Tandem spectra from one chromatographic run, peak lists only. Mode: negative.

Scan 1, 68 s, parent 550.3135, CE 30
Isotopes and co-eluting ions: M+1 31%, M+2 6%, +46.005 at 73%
81.0275 ... 0.02; 95.9388 ... 0.02; 121.8959 ... 0.02; 137.0352 ... 0.04; 154.0620 ... 1.00; 179.9289 ... 0.02; 205.0446 ... 0.02; 248.2034 ... 0.02; 406.4237 ... 0.03

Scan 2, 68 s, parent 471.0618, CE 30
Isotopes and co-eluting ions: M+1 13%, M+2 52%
79.8947 ... 0.83; 134.0799 ... 0.93; 150.1732 ... 0.83; 206.0270 ... 0.97; 230.2377 ... 0.91; 231.8592 ... 0.90; 234.9677 ... 0.89; 304.2294 ... 0.84; 401.0475 ... 1.00; 429.6962 ... 0.95

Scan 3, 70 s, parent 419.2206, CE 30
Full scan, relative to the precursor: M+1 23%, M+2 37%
85.8915 ... 0.84; 147.1274 ... 0.87; 148.1551 ... 0.74; 177.8209 ... 0.82; 273.8277 ... 0.75; 277.0525 ... 0.74; 297.0383 ... 0.89; 366.6567 ... 0.82; 407.1171 ... 1.00; 407.1495 ... 0.96

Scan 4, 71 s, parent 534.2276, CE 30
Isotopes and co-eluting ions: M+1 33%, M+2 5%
100.9334 ... 1.00; 109.9556 ... 0.03; 139.8441 ... 0.03; 143.9002 ... 0.03; 158.9754 ... 0.49; 232.0660 ... 0.03; 283.8616 ... 0.03; 290.1765 ... 0.03

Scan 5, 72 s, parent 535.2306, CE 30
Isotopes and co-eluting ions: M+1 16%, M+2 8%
93.0537 ... 0.14; 100.9333 ... 1.00; 101.9332 ... 0.38; 125.1116 ... 0.13; 158.9751 ... 0.37; 159.9756 ... 0.31; 199.9182 ... 0.14; 423.2880 ... 0.21; 444.0753 ... 0.14; 508.4666 ... 0.14

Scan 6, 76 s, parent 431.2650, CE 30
96.9598 ... 0.08; 96.9691 ... 0.15; 152.9960 ... 0.10; 251.0968 ... 0.09; 311.2225 ... 0.40; 318.9995 ... 0.09; 355.1678 ... 1.00; 385.1779 ... 0.70; 395.2440 ... 0.29; 419.6667 ... 0.08

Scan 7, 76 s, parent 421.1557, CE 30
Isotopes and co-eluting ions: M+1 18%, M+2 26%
127.0511 ... 1.00; 145.0618 ... 0.91; 402.1030 ... 0.18

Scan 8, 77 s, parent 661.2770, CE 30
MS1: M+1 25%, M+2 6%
78.9588 ... 0.11; 152.9956 ... 1.00; 171.0062 ... 0.58; 241.0120 ... 0.10; 277.2174 ... 0.25; 279.2328 ... 0.10; 315.0488 ... 0.20; 433.2366 ... 0.13; 593.2734 ... 0.46; 661.2758 ... 0.05

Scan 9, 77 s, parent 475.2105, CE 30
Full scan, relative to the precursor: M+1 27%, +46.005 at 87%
86.0354 ... 0.06; 89.0243 ... 1.00; 119.0359 ... 0.07; 152.9953 ... 0.12; 159.9064 ... 0.06; 160.9041 ... 0.07; 171.0063 ... 0.10; 275.9157 ... 0.07; 394.1595 ... 0.07; 445.7464 ... 0.07

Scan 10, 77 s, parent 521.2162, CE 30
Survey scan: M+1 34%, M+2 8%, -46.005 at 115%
75.0085 ... 0.08; 135.0298 ... 1.00; 145.8275 ... 0.07; 148.8339 ... 0.39; 152.9953 ... 0.19; 153.9985 ... 0.07; 423.2875 ... 0.18; 455.0568 ... 0.08

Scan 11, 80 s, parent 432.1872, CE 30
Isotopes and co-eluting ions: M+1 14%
90.0434 ... 0.47; 100.8497 ... 0.48; 118.9239 ... 0.50; 134.8649 ... 0.43; 163.1120 ... 0.50; 249.1047 ... 0.48; 250.9367 ... 0.46; 280.9873 ... 0.52; 305.2873 ... 0.56; 313.2386 ... 1.00

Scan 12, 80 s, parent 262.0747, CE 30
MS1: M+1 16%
125.8684 ... 0.33; 126.9050 ... 0.44; 262.0758 ... 1.00

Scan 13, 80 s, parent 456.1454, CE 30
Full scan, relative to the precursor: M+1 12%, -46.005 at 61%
84.1028 ... 0.07; 99.9256 ... 0.76; 100.9334 ... 1.00; 116.9279 ... 0.26; 144.9230 ... 0.21; 237.1013 ... 0.06; 281.0788 ... 0.06; 322.0514 ... 0.18; 411.1478 ... 0.25; 436.1532 ... 0.07

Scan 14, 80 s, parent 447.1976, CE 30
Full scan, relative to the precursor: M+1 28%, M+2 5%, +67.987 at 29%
112.9853 ... 0.57; 126.9045 ... 0.13; 171.1018 ... 0.14; 174.9555 ... 0.27; 193.0849 ... 0.10; 233.1158 ... 0.11; 293.2120 ... 0.09; 311.2225 ... 1.00; 333.2053 ... 0.08; 379.2102 ... 0.14

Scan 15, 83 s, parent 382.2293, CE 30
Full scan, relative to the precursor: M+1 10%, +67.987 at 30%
129.0916 ... 0.09; 184.1420 ... 0.06; 223.0953 ... 0.08; 224.0982 ... 0.12; 296.2310 ... 0.08; 313.2385 ... 0.07; 314.2417 ... 1.00; 318.2128 ... 0.10; 336.2248 ... 0.07; 352.2504 ... 0.09

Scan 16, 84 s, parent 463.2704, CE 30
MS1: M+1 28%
77.1094 ... 0.04; 112.9850 ... 0.06; 126.9038 ... 0.05; 151.0399 ... 1.00; 174.9557 ... 0.14; 233.1152 ... 0.07; 263.7493 ... 0.04; 311.2227 ... 0.29; 407.3642 ... 0.04; 407.3964 ... 0.04

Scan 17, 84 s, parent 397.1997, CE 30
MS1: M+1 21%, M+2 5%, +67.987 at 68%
83.0245 ... 0.03; 129.0916 ... 0.03; 145.0616 ... 0.04; 171.1020 ... 0.04; 183.1387 ... 0.09; 201.1132 ... 0.16; 277.2170 ... 0.03; 295.2273 ... 0.08; 313.2175 ... 0.04; 313.2383 ... 1.00

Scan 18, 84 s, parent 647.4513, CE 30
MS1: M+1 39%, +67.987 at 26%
129.0918 ... 0.08; 171.1021 ... 0.08; 223.0948 ... 0.28; 233.1155 ... 0.08; 311.2221 ... 0.41; 313.2380 ... 1.00; 317.2097 ... 0.15; 333.2049 ... 0.10; 335.2202 ... 0.44; 397.1905 ... 0.32

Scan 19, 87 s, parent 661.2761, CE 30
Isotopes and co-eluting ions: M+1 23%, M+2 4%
78.9587 ... 0.17; 152.9956 ... 1.00; 171.0062 ... 0.72; 241.0120 ... 0.10; 277.2173 ... 0.10; 279.2325 ... 0.14; 315.0490 ... 0.10; 433.2351 ... 0.16; 593.2731 ... 0.33; 661.2802 ... 0.05

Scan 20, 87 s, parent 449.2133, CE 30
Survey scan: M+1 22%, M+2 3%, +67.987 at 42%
112.9854 ... 0.44; 129.0918 ... 0.04; 201.1128 ... 0.07; 223.0948 ... 0.48; 297.1532 ... 0.12; 299.2000 ... 0.06; 313.2384 ... 1.00; 317.2096 ... 0.17; 335.2208 ... 0.40; 381.2256 ... 0.07

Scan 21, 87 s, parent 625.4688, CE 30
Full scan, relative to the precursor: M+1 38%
201.1132 ... 0.10; 207.9148 ... 0.03; 277.2188 ... 0.03; 292.0140 ... 0.03; 293.2124 ... 0.05; 311.1685 ... 0.12; 311.2227 ... 0.31; 313.2383 ... 1.00; 331.1496 ... 0.03; 463.4756 ... 0.03

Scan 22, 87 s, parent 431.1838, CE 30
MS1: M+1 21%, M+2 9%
82.4008 ... 0.17; 85.4782 ... 0.15; 118.4241 ... 0.15; 164.7318 ... 0.15; 168.6148 ... 0.15; 173.4886 ... 1.00; 258.5242 ... 0.21; 282.3325 ... 0.14; 293.2119 ... 0.31; 310.2884 ... 0.16

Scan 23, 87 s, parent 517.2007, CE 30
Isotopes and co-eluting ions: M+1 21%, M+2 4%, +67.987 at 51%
112.9854 ... 0.90; 126.9045 ... 0.15; 223.0948 ... 0.33; 277.2169 ... 0.15; 297.1523 ... 0.28; 299.1994 ... 0.11; 313.2390 ... 1.00; 317.2093 ... 0.22; 335.2203 ... 0.84; 381.2253 ... 0.19

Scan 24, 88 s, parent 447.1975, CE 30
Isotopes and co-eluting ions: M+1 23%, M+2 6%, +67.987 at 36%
112.8950 ... 0.10; 112.9855 ... 0.47; 144.0899 ... 0.10; 174.9558 ... 0.74; 311.1678 ... 0.12; 311.2228 ... 1.00; 413.0008 ... 0.10; 430.8080 ... 0.11; 437.2290 ... 0.10

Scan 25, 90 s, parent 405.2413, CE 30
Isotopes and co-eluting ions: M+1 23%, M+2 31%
78.9585 ... 0.53; 148.8078 ... 0.28; 148.8167 ... 0.47; 148.8253 ... 0.66; 148.8359 ... 1.00; 148.8452 ... 0.55; 148.8541 ... 0.33; 148.8631 ... 0.25; 152.9957 ... 0.29; 236.1055 ... 0.23

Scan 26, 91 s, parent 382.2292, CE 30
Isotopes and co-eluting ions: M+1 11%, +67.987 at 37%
108.9068 ... 0.06; 201.1126 ... 0.14; 202.1159 ... 0.15; 223.0945 ... 0.20; 224.0978 ... 0.21; 296.2318 ... 0.10; 313.2389 ... 0.11; 314.2417 ... 1.00; 318.2135 ... 0.11; 352.2486 ... 0.09

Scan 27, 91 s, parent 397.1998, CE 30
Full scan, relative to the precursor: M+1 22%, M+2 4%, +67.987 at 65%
89.0546 ... 0.04; 145.0617 ... 0.07; 146.9233 ... 0.06; 174.0554 ... 0.05; 201.1127 ... 0.38; 204.8357 ... 0.05; 295.2278 ... 0.07; 313.2383 ... 1.00

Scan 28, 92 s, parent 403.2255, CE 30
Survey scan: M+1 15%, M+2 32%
82.9683 ... 0.44; 89.0244 ... 0.74; 100.9333 ... 0.50; 124.1075 ... 0.51; 182.8522 ... 0.42; 227.0034 ... 0.49; 232.0246 ... 0.45; 238.1748 ... 0.41; 245.0132 ... 1.00; 347.8313 ... 0.46

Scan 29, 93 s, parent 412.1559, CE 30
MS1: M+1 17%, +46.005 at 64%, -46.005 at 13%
95.0412 ... 0.13; 99.9257 ... 1.00; 102.0088 ... 0.19; 169.1134 ... 0.15; 256.0139 ... 0.15; 285.8455 ... 0.16; 324.8191 ... 0.16; 349.1523 ... 0.16

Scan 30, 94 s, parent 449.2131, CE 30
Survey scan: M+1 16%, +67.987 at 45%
112.9854 ... 0.40; 167.9570 ... 0.08; 223.0950 ... 0.28; 251.2017 ... 0.17; 252.2050 ... 0.27; 297.1523 ... 0.12; 313.2380 ... 1.00; 317.2091 ... 0.17; 335.2201 ... 0.29; 406.2909 ... 0.08

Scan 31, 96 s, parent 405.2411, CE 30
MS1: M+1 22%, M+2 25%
93.6356 ... 0.14; 104.8119 ... 0.14; 173.4865 ... 1.00; 175.2632 ... 0.14; 192.9203 ... 0.13; 220.6793 ... 0.13; 221.1555 ... 0.17; 304.6403 ... 0.15; 307.1913 ... 0.16

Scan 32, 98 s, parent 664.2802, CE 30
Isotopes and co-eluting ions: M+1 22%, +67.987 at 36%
152.9956 ... 0.54; 153.9987 ... 0.08; 223.0012 ... 0.09; 241.0119 ... 0.09; 279.2330 ... 0.18; 280.2362 ... 0.26; 315.0478 ... 0.20; 316.0521 ... 0.10; 595.2866 ... 0.07; 596.2920 ... 1.00

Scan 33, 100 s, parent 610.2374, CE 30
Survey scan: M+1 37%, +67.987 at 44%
152.9957 ... 0.46; 205.9837 ... 0.02; 214.0487 ... 0.03; 262.0098 ... 0.09; 277.2172 ... 1.00; 280.0202 ... 0.10; 406.0922 ... 0.02; 455.2175 ... 0.15; 474.2623 ... 0.22; 542.2497 ... 0.58

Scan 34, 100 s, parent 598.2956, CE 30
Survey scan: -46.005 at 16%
152.9957 ... 0.87; 153.9987 ... 0.20; 155.0002 ... 0.28; 243.0159 ... 0.24; 279.2326 ... 0.23; 280.2362 ... 0.46; 281.2390 ... 0.21; 316.0518 ... 0.18; 317.0530 ... 0.28; 598.2977 ... 1.00

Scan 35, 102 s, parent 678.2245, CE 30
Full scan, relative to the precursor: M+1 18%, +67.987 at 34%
112.9856 ... 0.07; 152.9957 ... 0.23; 262.0104 ... 0.07; 277.2169 ... 1.00; 280.0210 ... 0.06; 401.2705 ... 0.06; 455.2203 ... 0.16; 474.2618 ... 0.38; 542.2497 ... 0.87; 610.2399 ... 0.13

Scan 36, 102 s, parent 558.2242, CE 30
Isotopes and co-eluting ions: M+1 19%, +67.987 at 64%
120.0519 ... 0.02; 120.0570 ... 0.03; 152.9956 ... 0.39; 158.7982 ... 0.03; 260.0314 ... 0.02; 277.2170 ... 1.00; 277.9833 ... 0.05; 295.9950 ... 0.05; 474.2628 ... 0.04; 558.2217 ... 0.05

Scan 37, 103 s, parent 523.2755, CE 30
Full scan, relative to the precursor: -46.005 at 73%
78.9588 ... 0.08; 152.9956 ... 1.00; 153.9989 ... 0.29; 154.9998 ... 0.75; 156.0034 ... 0.13; 171.0064 ... 0.06; 173.0109 ... 0.05; 209.8111 ... 0.04; 435.2426 ... 0.08; 436.2441 ... 0.18

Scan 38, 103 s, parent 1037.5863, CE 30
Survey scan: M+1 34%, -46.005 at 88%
78.9588 ... 0.04; 109.1214 ... 0.03; 152.9956 ... 1.00; 171.0062 ... 0.08; 312.1071 ... 0.03; 433.2359 ... 0.57; 458.0504 ... 0.03; 520.2664 ... 0.13; 954.1528 ... 0.03; 956.0739 ... 0.04

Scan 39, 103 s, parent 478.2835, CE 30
78.9587 ... 0.10; 152.9955 ... 0.15; 153.9987 ... 0.04; 154.9997 ... 0.05; 171.0062 ... 0.11; 172.0095 ... 0.06; 173.0104 ... 0.05; 279.2235 ... 0.07; 404.2467 ... 0.08; 478.2839 ... 1.00

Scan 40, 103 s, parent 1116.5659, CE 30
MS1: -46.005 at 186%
152.9956 ... 0.73; 213.1953 ... 0.10; 241.0114 ... 0.16; 279.2326 ... 0.23; 315.0483 ... 0.29; 316.0529 ... 0.08; 341.2526 ... 0.08; 433.2358 ... 0.13; 595.2889 ... 1.00; 744.3594 ... 0.09

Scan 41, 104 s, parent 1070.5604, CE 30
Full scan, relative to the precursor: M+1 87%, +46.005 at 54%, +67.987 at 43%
152.9955 ... 0.37; 223.0014 ... 0.06; 241.0117 ... 0.11; 251.1772 ... 0.06; 279.2327 ... 0.34; 315.0486 ... 0.22; 405.3536 ... 0.05; 405.3863 ... 0.05; 528.0871 ... 0.05; 595.2888 ... 1.00

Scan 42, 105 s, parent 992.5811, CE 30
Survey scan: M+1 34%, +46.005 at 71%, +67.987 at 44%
172.1467 ... 0.05; 277.2171 ... 1.00; 278.2206 ... 0.54; 376.6700 ... 0.05; 417.9930 ... 0.05; 474.2646 ... 0.15; 475.2681 ... 0.12; 618.5861 ... 0.06; 728.9933 ... 0.05; 832.6470 ... 0.05

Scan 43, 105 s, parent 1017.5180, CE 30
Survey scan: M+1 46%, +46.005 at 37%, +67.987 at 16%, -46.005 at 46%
152.9956 ... 1.00; 280.0204 ... 0.07; 433.2357 ... 0.34; 447.3650 ... 0.05; 455.2144 ... 0.06; 520.2681 ... 0.10; 542.2507 ... 0.27; 557.7628 ... 0.05; 571.8924 ... 0.06; 745.0808 ... 0.05

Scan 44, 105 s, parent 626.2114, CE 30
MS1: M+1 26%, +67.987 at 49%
147.9165 ... 0.05; 152.9957 ... 0.33; 230.8632 ... 0.06; 277.2171 ... 1.00; 280.0199 ... 0.06; 347.7448 ... 0.05; 437.2648 ... 0.06; 455.2177 ... 0.07; 474.2625 ... 0.23; 542.2511 ... 0.27

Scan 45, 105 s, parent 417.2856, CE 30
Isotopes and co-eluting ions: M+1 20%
95.0517 ... 0.79; 136.9167 ... 0.72; 158.9941 ... 0.83; 179.1284 ... 0.91; 194.0468 ... 0.78; 216.1871 ... 0.77; 383.4391 ... 1.00

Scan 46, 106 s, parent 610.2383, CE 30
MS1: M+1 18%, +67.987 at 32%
152.9957 ... 0.28; 174.9779 ... 0.01; 205.9830 ... 0.02; 214.0481 ... 0.02; 262.0097 ... 0.07; 277.2171 ... 1.00; 280.0204 ... 0.06; 455.2170 ... 0.08; 474.2621 ... 0.24; 542.2498 ... 0.37

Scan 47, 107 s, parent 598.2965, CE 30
152.9956 ... 0.66; 153.9984 ... 0.15; 154.9995 ... 0.33; 279.2331 ... 0.38; 280.2363 ... 0.49; 281.2398 ... 0.19; 282.2415 ... 0.18; 316.0518 ... 0.21; 317.0526 ... 0.17; 598.2980 ... 1.00

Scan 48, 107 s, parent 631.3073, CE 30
112.9375 ... 0.04; 112.9855 ... 0.58; 133.1099 ... 0.04; 152.9945 ... 0.05; 273.8385 ... 0.05; 277.2176 ... 0.07; 315.2540 ... 1.00; 406.1720 ... 0.05

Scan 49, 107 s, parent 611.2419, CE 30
152.9957 ... 0.27; 175.7900 ... 0.07; 262.0088 ... 0.08; 277.2174 ... 0.33; 278.2206 ... 1.00; 315.2538 ... 0.41; 456.2206 ... 0.08; 475.2670 ... 0.34; 540.1443 ... 0.07; 543.2540 ... 0.55

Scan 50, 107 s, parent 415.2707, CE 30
100.9332 ... 0.33; 116.9282 ... 0.50; 148.8196 ... 0.52; 148.8297 ... 1.00; 148.8410 ... 0.78; 148.8503 ... 0.59; 148.8609 ... 0.32; 237.0219 ... 0.53; 335.1667 ... 0.39; 379.1579 ... 0.42

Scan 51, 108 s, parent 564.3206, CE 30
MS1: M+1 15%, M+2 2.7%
152.9955 ... 0.03; 224.0690 ... 0.03; 242.0793 ... 0.04; 243.0831 ... 0.03; 244.0842 ... 0.03; 277.2173 ... 0.90; 278.2206 ... 1.00; 279.2235 ... 1.00; 503.2970 ... 0.02; 504.2994 ... 0.20

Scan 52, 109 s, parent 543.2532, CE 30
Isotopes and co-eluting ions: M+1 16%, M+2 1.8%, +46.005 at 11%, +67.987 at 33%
152.9956 ... 0.35; 153.9987 ... 0.06; 196.0377 ... 0.04; 262.0101 ... 0.05; 277.2172 ... 0.40; 278.2205 ... 1.00; 280.0194 ... 0.03; 456.2210 ... 0.04; 475.2657 ... 0.16; 543.2525 ... 0.11

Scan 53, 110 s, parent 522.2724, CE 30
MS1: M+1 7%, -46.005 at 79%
78.9589 ... 0.05; 152.9956 ... 1.00; 153.9990 ... 0.24; 154.9999 ... 0.28; 171.0060 ... 0.05; 172.0098 ... 0.02; 173.0109 ... 0.01; 433.2365 ... 0.02; 434.2392 ... 0.05; 435.2418 ... 0.21

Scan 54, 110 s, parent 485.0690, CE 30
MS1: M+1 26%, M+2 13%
230.9779 ... 0.54; 240.9988 ... 0.41; 248.9885 ... 0.86; 288.9998 ... 0.52; 307.0100 ... 1.00; 309.0058 ... 0.46; 327.0166 ... 0.62; 347.0218 ... 0.25; 367.0278 ... 0.93; 387.0345 ... 0.54

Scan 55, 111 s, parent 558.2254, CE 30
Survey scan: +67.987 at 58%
148.8065 ... 0.04; 148.8167 ... 0.07; 148.8263 ... 0.12; 148.8372 ... 0.13; 148.8474 ... 0.10; 148.8570 ... 0.06; 152.9957 ... 0.48; 277.2172 ... 1.00; 277.9845 ... 0.05; 474.2627 ... 0.10

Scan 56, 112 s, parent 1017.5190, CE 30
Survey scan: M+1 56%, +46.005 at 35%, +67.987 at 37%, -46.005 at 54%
112.8549 ... 0.15; 127.1355 ... 0.13; 152.9956 ... 1.00; 301.3514 ... 0.14; 304.1332 ... 0.15; 364.2401 ... 0.17; 386.1825 ... 0.13; 433.2352 ... 0.57; 542.2514 ... 0.49; 604.9438 ... 0.15

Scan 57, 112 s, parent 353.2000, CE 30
80.0121 ... 0.04; 96.9596 ... 0.06; 100.0013 ... 0.05; 145.0615 ... 0.06; 160.9238 ... 0.05; 260.8143 ... 0.04; 315.2538 ... 0.30; 341.8991 ... 0.05; 343.2062 ... 0.05; 353.2002 ... 1.00

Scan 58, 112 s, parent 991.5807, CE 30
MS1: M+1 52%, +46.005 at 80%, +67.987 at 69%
246.8372 ... 0.05; 277.2173 ... 1.00; 402.4834 ... 0.05; 406.4038 ... 0.05; 474.2621 ... 0.24; 819.6433 ... 0.06

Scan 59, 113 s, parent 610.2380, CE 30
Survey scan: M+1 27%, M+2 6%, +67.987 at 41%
152.9956 ... 0.38; 196.0378 ... 0.05; 262.0088 ... 0.10; 277.2171 ... 1.00; 279.2328 ... 0.03; 280.0203 ... 0.11; 455.2181 ... 0.13; 474.2624 ... 0.50; 542.2495 ... 0.60; 542.2961 ... 0.04

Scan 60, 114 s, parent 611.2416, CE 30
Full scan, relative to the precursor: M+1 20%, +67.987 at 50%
148.8160 ... 0.18; 148.8257 ... 0.36; 148.8363 ... 0.40; 148.8467 ... 0.29; 148.8560 ... 0.14; 152.9958 ... 0.55; 277.2171 ... 0.46; 278.2207 ... 1.00; 475.2653 ... 0.58; 543.2526 ... 0.81

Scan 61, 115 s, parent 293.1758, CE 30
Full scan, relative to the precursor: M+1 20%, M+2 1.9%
96.9599 ... 0.41; 113.0970 ... 0.03; 192.1151 ... 0.05; 218.0943 ... 0.02; 220.1468 ... 0.44; 221.1544 ... 1.00; 236.1052 ... 0.70; 260.0672 ... 0.02; 275.2013 ... 0.04; 293.1790 ... 0.71

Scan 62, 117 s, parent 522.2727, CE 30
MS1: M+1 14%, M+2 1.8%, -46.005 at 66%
78.9587 ... 0.07; 152.9956 ... 1.00; 153.9990 ... 0.23; 154.9998 ... 0.31; 171.0064 ... 0.06; 173.0104 ... 0.03; 281.2411 ... 0.02; 433.2358 ... 0.03; 434.2380 ... 0.05; 435.2416 ... 0.24

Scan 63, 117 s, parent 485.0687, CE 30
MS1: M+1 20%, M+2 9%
230.9778 ... 0.58; 240.9985 ... 0.66; 248.9884 ... 0.95; 268.9936 ... 0.31; 288.9994 ... 0.71; 307.0105 ... 0.91; 309.0058 ... 0.52; 327.0169 ... 0.47; 367.0285 ... 1.00; 387.0347 ... 0.54

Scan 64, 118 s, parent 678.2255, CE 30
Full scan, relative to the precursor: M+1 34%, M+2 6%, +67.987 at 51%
152.9954 ... 0.19; 196.0370 ... 0.07; 250.2955 ... 0.06; 262.0093 ... 0.10; 277.2171 ... 0.72; 455.2159 ... 0.15; 474.2632 ... 0.37; 474.2983 ... 0.07; 542.2493 ... 1.00; 610.2378 ... 0.11

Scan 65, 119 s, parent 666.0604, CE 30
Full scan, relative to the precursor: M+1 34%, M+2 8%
92.9542 ... 0.05; 100.8583 ... 0.04; 114.9986 ... 0.05; 119.0149 ... 0.04; 243.2459 ... 0.05; 245.3102 ... 0.05; 295.2276 ... 0.10; 489.9465 ... 0.04; 666.0598 ... 1.00

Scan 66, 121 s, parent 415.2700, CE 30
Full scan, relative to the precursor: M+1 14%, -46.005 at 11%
100.2189 ... 0.23; 105.4171 ... 0.21; 106.7907 ... 0.20; 117.1880 ... 0.19; 173.4894 ... 1.00; 180.0329 ... 0.20; 231.1804 ... 0.19; 265.3954 ... 0.23; 304.8508 ... 0.21

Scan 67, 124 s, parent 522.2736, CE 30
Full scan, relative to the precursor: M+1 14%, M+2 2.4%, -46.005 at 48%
78.9586 ... 0.07; 123.1090 ... 0.03; 152.9956 ... 1.00; 153.9990 ... 0.22; 154.9999 ... 0.29; 171.0063 ... 0.03; 199.7748 ... 0.03; 407.0081 ... 0.03; 434.2414 ... 0.04; 435.2417 ... 0.23

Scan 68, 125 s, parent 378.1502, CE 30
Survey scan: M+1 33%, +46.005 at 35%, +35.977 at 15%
121.8771 ... 0.22; 148.8137 ... 0.25; 148.8215 ... 0.57; 148.8304 ... 1.00; 148.8400 ... 0.66; 148.8483 ... 0.56; 148.8565 ... 0.26; 197.7746 ... 0.22; 293.1786 ... 0.39; 335.3113 ... 0.27

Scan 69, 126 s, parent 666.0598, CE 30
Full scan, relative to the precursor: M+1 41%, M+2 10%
94.1242 ... 0.04; 153.0235 ... 0.04; 155.9536 ... 0.05; 201.9366 ... 0.04; 245.8096 ... 0.05; 260.9237 ... 0.05; 420.0558 ... 0.05; 643.1584 ... 0.05; 647.4347 ... 0.06; 666.0592 ... 1.00

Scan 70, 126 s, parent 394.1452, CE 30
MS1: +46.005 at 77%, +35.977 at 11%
99.9256 ... 0.32; 100.9332 ... 0.08; 100.9818 ... 0.05; 116.9281 ... 0.06; 263.0341 ... 0.06; 325.1827 ... 0.08; 326.1872 ... 1.00; 392.3759 ... 0.06

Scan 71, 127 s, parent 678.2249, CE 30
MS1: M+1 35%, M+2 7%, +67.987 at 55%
148.8176 ... 0.18; 148.8235 ... 0.20; 148.8289 ... 0.29; 148.8365 ... 0.36; 148.8420 ... 0.20; 148.8476 ... 0.20; 152.9954 ... 0.18; 277.2173 ... 0.55; 474.2607 ... 0.20; 542.2501 ... 1.00

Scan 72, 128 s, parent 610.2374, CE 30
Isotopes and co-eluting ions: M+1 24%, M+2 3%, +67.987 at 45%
104.0351 ... 0.09; 152.9956 ... 0.85; 262.0096 ... 0.29; 277.2171 ... 1.00; 280.0202 ... 0.10; 406.6530 ... 0.11; 455.2185 ... 0.15; 474.2618 ... 0.31; 542.2499 ... 0.92; 601.7572 ... 0.09

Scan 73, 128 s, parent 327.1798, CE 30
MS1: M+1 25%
77.0916 ... 0.02; 102.9485 ... 0.03; 146.9382 ... 0.04; 146.9604 ... 0.02; 185.0076 ... 0.05; 205.0525 ... 0.02; 314.7881 ... 0.02; 327.1806 ... 1.00

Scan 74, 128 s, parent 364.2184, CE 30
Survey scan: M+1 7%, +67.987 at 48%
102.9808 ... 0.14; 195.8659 ... 0.13; 262.2790 ... 0.11; 278.2205 ... 0.29; 296.2308 ... 1.00; 334.2386 ... 0.12

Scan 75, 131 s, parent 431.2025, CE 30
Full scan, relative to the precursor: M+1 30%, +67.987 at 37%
95.0805 ... 0.13; 98.0052 ... 0.13; 112.9855 ... 0.35; 152.9957 ... 0.26; 158.9786 ... 0.16; 180.8227 ... 0.13; 277.2185 ... 0.16; 295.2280 ... 1.00; 317.2109 ... 0.20; 398.7090 ... 0.15

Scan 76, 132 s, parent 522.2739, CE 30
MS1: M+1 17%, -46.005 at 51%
78.9586 ... 0.08; 152.9956 ... 1.00; 153.9987 ... 0.20; 154.9999 ... 0.31; 171.0061 ... 0.06; 173.0110 ... 0.05; 347.0638 ... 0.05; 434.2418 ... 0.05; 435.2416 ... 0.21; 502.9893 ... 0.05

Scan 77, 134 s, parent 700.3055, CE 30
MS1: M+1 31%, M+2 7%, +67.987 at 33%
112.9854 ... 1.00; 148.8125 ... 0.03; 148.8202 ... 0.04; 148.8273 ... 0.05; 148.8355 ... 0.08; 148.8429 ... 0.04; 148.8504 ... 0.04; 180.9729 ... 0.02; 279.2325 ... 0.05; 504.3102 ... 0.02

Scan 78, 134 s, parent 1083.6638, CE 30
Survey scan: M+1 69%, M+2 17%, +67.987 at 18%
242.0798 ... 0.03; 279.2327 ... 1.00; 504.3093 ... 0.44

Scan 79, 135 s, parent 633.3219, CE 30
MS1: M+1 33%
77.9712 ... 0.01; 105.9587 ... 0.01; 112.9854 ... 1.00; 113.9888 ... 0.08; 115.9564 ... 0.01; 135.1315 ... 0.01; 186.8115 ... 0.01; 279.2324 ... 0.05; 280.2366 ... 0.04; 505.3121 ... 0.02

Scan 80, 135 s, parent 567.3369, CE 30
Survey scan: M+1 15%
242.0792 ... 0.02; 243.0834 ... 0.02; 244.0843 ... 0.02; 279.2328 ... 0.45; 280.2362 ... 1.00; 281.2391 ... 0.58; 282.2418 ... 0.49; 505.3125 ... 0.02; 506.3176 ... 0.02; 507.3175 ... 0.15

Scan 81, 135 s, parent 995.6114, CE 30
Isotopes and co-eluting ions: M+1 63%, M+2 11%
214.0484 ... 0.03; 279.2328 ... 1.00; 476.2780 ... 0.15

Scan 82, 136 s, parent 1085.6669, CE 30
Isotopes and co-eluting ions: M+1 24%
86.8776 ... 0.01; 242.0795 ... 0.05; 279.2328 ... 1.00; 280.2362 ... 0.73; 281.2391 ... 0.19; 406.6602 ... 0.01; 485.0875 ... 0.01; 504.3097 ... 0.29; 505.3130 ... 0.40; 506.3156 ... 0.21

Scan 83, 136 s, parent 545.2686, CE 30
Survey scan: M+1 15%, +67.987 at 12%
101.0543 ... 0.01; 156.0886 ... 0.01; 214.0485 ... 0.02; 251.1162 ... 0.01; 279.2328 ... 0.37; 280.2361 ... 1.00; 322.2254 ... 0.01; 405.1959 ... 0.01; 405.2593 ... 0.01; 477.2823 ... 0.10

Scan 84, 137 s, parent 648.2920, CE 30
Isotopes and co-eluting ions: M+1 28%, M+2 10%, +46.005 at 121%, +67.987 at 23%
92.0027 ... 0.06; 122.1193 ... 0.06; 122.8465 ... 0.06; 128.9595 ... 0.40; 157.1129 ... 0.06; 260.8569 ... 0.05; 279.2326 ... 1.00; 422.2859 ... 0.06; 436.9606 ... 0.06; 504.3087 ... 0.17

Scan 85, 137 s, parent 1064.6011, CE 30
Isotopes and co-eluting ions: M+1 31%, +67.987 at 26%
132.9609 ... 0.04; 279.2328 ... 1.00; 280.2363 ... 0.59; 291.9740 ... 0.04; 314.1142 ... 0.04; 334.7026 ... 0.04; 343.8483 ... 0.04; 476.2775 ... 0.32; 477.2805 ... 0.23; 784.5186 ... 0.04

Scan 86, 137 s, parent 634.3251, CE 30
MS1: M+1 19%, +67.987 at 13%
99.0895 ... 0.08; 112.9853 ... 1.00; 113.9887 ... 0.14; 114.9895 ... 0.13; 279.2325 ... 0.33; 280.2362 ... 0.11; 348.2827 ... 0.08; 355.6515 ... 0.10; 406.9507 ... 0.08; 577.2288 ... 0.08

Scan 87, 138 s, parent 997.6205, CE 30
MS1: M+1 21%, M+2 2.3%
140.0114 ... 0.01; 152.9958 ... 0.03; 214.0482 ... 0.03; 279.2327 ... 1.00; 280.2361 ... 0.82; 281.2390 ... 0.23; 433.2355 ... 0.02; 476.2780 ... 0.10; 477.2811 ... 0.11; 478.2876 ... 0.12

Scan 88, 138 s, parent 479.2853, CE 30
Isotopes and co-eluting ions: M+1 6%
78.9588 ... 0.04; 152.9957 ... 0.14; 153.9990 ... 0.03; 171.0062 ... 0.09; 216.0525 ... 0.02; 279.2327 ... 0.29; 280.2362 ... 1.00; 281.2392 ... 0.55; 282.2419 ... 0.70; 405.2605 ... 0.05

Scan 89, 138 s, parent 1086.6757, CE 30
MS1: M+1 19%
279.2327 ... 1.00; 280.2363 ... 0.90; 281.2385 ... 0.34; 504.3093 ... 0.26; 505.3120 ... 0.35; 506.3152 ... 0.27; 507.3188 ... 0.15; 579.7460 ... 0.06; 598.2281 ... 0.06; 807.3047 ... 0.06

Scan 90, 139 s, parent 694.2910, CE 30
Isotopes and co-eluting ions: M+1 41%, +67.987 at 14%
118.9659 ... 0.04; 146.9609 ... 0.40; 174.9558 ... 1.00; 249.2359 ... 0.03; 272.1029 ... 0.03; 279.2322 ... 0.04; 280.8323 ... 0.03; 375.6603 ... 0.03; 405.8078 ... 0.03; 418.8947 ... 0.03

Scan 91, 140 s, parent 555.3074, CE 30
112.8761 ... 0.02; 126.8267 ... 0.02; 131.1168 ... 0.02; 279.2327 ... 0.44; 280.2363 ... 1.00; 505.3120 ... 0.15

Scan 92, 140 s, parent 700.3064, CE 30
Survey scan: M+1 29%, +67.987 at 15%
77.8726 ... 0.03; 112.9854 ... 1.00; 119.1497 ... 0.03; 178.9796 ... 0.03; 180.9729 ... 0.05; 269.9345 ... 0.03; 279.2328 ... 0.07; 587.2988 ... 0.03

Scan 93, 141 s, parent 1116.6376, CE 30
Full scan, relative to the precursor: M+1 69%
152.9957 ... 0.46; 241.0115 ... 0.09; 260.2030 ... 0.06; 281.2480 ... 0.18; 315.0484 ... 0.23; 405.8329 ... 0.06; 597.3044 ... 1.00; 598.2944 ... 0.06; 634.2081 ... 0.06; 1037.9574 ... 0.06

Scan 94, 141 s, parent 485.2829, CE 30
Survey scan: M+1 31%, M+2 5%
485.1995 ... 0.01; 485.2824 ... 1.00; 485.3652 ... 0.01

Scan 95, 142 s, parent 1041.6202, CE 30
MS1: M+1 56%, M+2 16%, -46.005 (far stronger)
78.8799 ... 0.03; 152.9956 ... 1.00; 171.0063 ... 0.08; 391.9578 ... 0.03; 435.2514 ... 0.81; 435.2853 ... 0.04; 522.2840 ... 0.19; 554.6444 ... 0.03; 820.7079 ... 0.03; 863.2722 ... 0.03

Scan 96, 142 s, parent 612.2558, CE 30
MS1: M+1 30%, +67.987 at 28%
152.9953 ... 0.02; 196.0377 ... 0.02; 214.0485 ... 0.02; 279.2327 ... 1.00; 280.2365 ... 0.05; 466.3910 ... 0.02; 470.1735 ... 0.02; 476.2775 ... 0.26; 486.2865 ... 0.03; 544.2661 ... 0.02

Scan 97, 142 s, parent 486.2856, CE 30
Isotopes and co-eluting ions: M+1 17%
148.8244 ... 0.01; 148.8343 ... 0.01; 486.2857 ... 1.00

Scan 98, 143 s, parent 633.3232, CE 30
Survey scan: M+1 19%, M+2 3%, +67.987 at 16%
76.0045 ... 0.02; 112.9854 ... 1.00; 113.9885 ... 0.08; 181.8043 ... 0.02; 233.7567 ... 0.02; 279.2327 ... 0.05; 280.2361 ... 0.06; 309.2962 ... 0.02; 354.0778 ... 0.02; 505.3118 ... 0.03

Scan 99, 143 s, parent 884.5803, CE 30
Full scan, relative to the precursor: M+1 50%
214.0482 ... 0.03; 279.2327 ... 1.00; 407.2912 ... 0.02; 476.2778 ... 0.12

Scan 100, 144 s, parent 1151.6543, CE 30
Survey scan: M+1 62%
112.9854 ... 1.00; 141.8474 ... 0.10; 278.3494 ... 0.10; 279.2327 ... 0.39; 407.2886 ... 0.11; 504.3090 ... 0.35; 545.8271 ... 0.10; 586.2515 ... 0.11; 823.0771 ... 0.11; 1114.1851 ... 0.11

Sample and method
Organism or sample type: Helicoverpa armigera
Instrument: Thermo Fusion Tribrid Orbitrap
Run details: material: whole larvae; time: early response (0.5-6 h); method: negative mode; treatment: artificial diet (control); medium: artificial diet; chromatography: Reversed phase; ACQUITY UPLC HSS T3 (100 x 2.1mm,1.8um)
Dataset: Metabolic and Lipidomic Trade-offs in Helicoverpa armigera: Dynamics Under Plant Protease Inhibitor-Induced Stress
